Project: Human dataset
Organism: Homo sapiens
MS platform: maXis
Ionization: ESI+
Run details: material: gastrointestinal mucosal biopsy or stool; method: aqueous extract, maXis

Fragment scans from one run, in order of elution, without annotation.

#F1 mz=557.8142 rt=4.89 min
mz,intensity
102.0569,27
120.0782,43
124.0809,37
129.0989,87
132.0772,34
133.0823,100
159.0873,41
173.1222,34
177.1062,45
185.0851,41
187.1043,32
199.1726,55
201.1202,45
213.0783,45
215.1293,28
217.0872,29
221.1306,71
226.1115,33
226.1485,44
227.1718,59
229.1118,28
233.1434,30
243.1266,28
254.1356,27
277.0857,27
326.2400,27
332.2077,26
398.1922,31

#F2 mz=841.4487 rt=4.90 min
mz,intensity
110.0700,31
120.0790,20
129.1002,41
159.0908,25
166.0592,53
167.1153,16
171.1101,16
186.1220,24
187.1028,15
209.1395,23
214.1150,18
217.0785,16
220.1079,46
226.1505,14
229.1163,26
237.1329,100
238.1368,22
245.0752,18
251.1485,17
344.1442,14
350.2164,60
356.1418,14
362.1494,16
380.1868,15
433.2504,16
451.2651,39
738.9066,14
802.4256,14

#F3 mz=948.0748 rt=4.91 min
mz,intensity
129.1027,31
136.0714,22
159.0902,16
173.0892,18
186.1233,17
201.1211,21
203.0661,17
212.1038,17
213.0827,17
231.0581,61
256.1259,17
256.1634,39
273.0688,37
343.2054,49
388.0982,71
389.0976,31
458.2296,16
473.1891,33
474.1912,17
501.1814,100
502.1845,25
572.2189,92
573.2200,33
643.2574,49
701.3173,20
756.3422,19
757.3386,17
944.3655,19

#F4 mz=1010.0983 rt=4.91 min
mz,intensity
102.0552,20
120.0815,35
129.1030,25
141.1019,28
211.1463,20
212.1031,19
229.1174,41
231.0608,47
245.1058,26
255.1424,25
273.0728,20
344.1485,22
388.0991,100
449.1951,20
455.1766,30
473.1922,40
501.1852,93
505.2736,22
554.2090,22
569.2774,20
572.2159,54
573.2267,25
643.2549,37
644.2661,20
756.3437,21
925.4353,19
980.3912,26
1006.9478,19

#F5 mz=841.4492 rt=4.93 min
mz,intensity
110.0690,25
129.0998,38
147.0758,18
155.0831,13
159.0902,20
166.0590,29
169.0955,18
173.1254,18
186.1226,21
195.1123,16
197.1663,13
209.1378,21
213.0850,15
215.1012,14
220.1065,20
226.1548,18
229.1161,17
237.1330,100
251.1482,13
300.1693,15
332.1355,13
350.2146,51
351.2209,17
356.1494,16
451.2670,20
498.3015,13
596.3078,14
841.4401,13

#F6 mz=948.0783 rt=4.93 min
mz,intensity
110.0689,35
120.0809,46
136.0748,89
157.0974,33
158.0427,40
185.0927,38
185.1270,47
186.1261,42
232.1137,36
242.1125,54
256.1651,58
257.1223,31
355.2319,33
370.0862,32
388.0965,100
389.0979,32
442.1592,32
461.2528,34
473.1881,54
474.1956,36
501.1788,85
502.1862,43
508.2542,32
572.2220,86
643.2527,53
644.2555,32
756.3294,37
829.2855,35

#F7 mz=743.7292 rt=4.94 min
mz,intensity
104.0518,47
120.0804,51
121.0862,34
129.1005,100
136.0742,49
141.1019,43
155.0791,35
159.0881,43
172.0674,34
173.0882,34
173.1249,43
185.0919,51
186.1228,67
187.0698,41
187.1063,56
197.1284,52
199.1049,44
201.1225,53
212.1018,35
213.0839,51
216.1435,35
226.1527,37
240.1313,47
244.1634,36
245.1276,37
276.1706,34
314.1308,35
344.1378,34

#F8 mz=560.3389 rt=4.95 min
mz,intensity
102.0654,63
110.0708,34
115.0845,24
120.0792,100
129.1013,85
133.0847,47
136.0750,30
146.0930,26
155.0826,51
156.0791,24
159.0871,28
171.1130,24
173.0922,33
177.1086,38
187.1046,31
187.1425,24
200.1183,23
201.1221,28
213.0846,27
215.1343,23
226.1525,24
228.1391,31
248.1581,51
269.1259,31
282.1447,26
349.2047,38
359.1843,26
446.2580,49

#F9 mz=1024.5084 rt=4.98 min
mz,intensity
159.0742,17
175.1192,25
187.0709,19
244.0935,19
288.2015,25
341.1094,17
358.1353,35
359.2413,20
446.2690,31
473.1592,22
527.1716,34
544.1976,29
616.3754,29
642.1957,24
659.2227,23
755.2866,20
772.3054,39
787.4410,54
826.3254,28
827.3154,26
843.3422,53
858.4789,45
859.4851,34
956.4301,19
957.4380,17
1005.5472,26
1006.5556,19
1024.5110,100

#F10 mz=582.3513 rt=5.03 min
mz,intensity
110.0696,42
120.0797,100
124.0803,19
129.1010,50
133.0839,50
136.0748,20
147.1117,19
155.0779,34
157.1350,15
173.0905,96
181.0984,19
187.1068,18
201.0853,70
201.1209,19
209.1289,15
212.1023,18
213.0864,29
213.1234,17
243.1331,24
248.1573,28
269.1191,21
272.1190,23
273.1259,16
282.1439,22
314.1264,17
341.1791,18
446.2614,55
470.2824,22

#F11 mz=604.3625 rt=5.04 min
mz,intensity
101.0735,12
102.0665,29
110.0716,21
117.0921,13
120.0792,53
129.1006,40
131.0718,11
133.0855,100
136.0723,16
141.0635,11
143.1179,16
146.0928,20
155.0839,21
159.0889,24
166.0923,13
169.0980,15
177.1096,46
183.1107,15
187.1058,19
201.1231,21
210.1119,11
213.0839,19
217.0755,10
223.1516,11
226.1525,11
258.1033,15
266.1664,11
498.2549,13

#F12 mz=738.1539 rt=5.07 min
mz,intensity
102.0561,21
110.0718,23
129.1041,24
132.1038,37
157.0979,9
157.1349,17
159.0941,28
164.1191,10
166.0625,38
173.0941,10
186.1256,14
187.0734,19
203.1409,46
209.1425,25
214.1200,19
216.1011,11
220.1104,29
221.1123,9
237.1374,100
238.1410,14
244.0973,29
251.1530,13
258.1118,12
315.1356,10
344.1545,9
350.2235,49
372.2059,10
451.2724,23
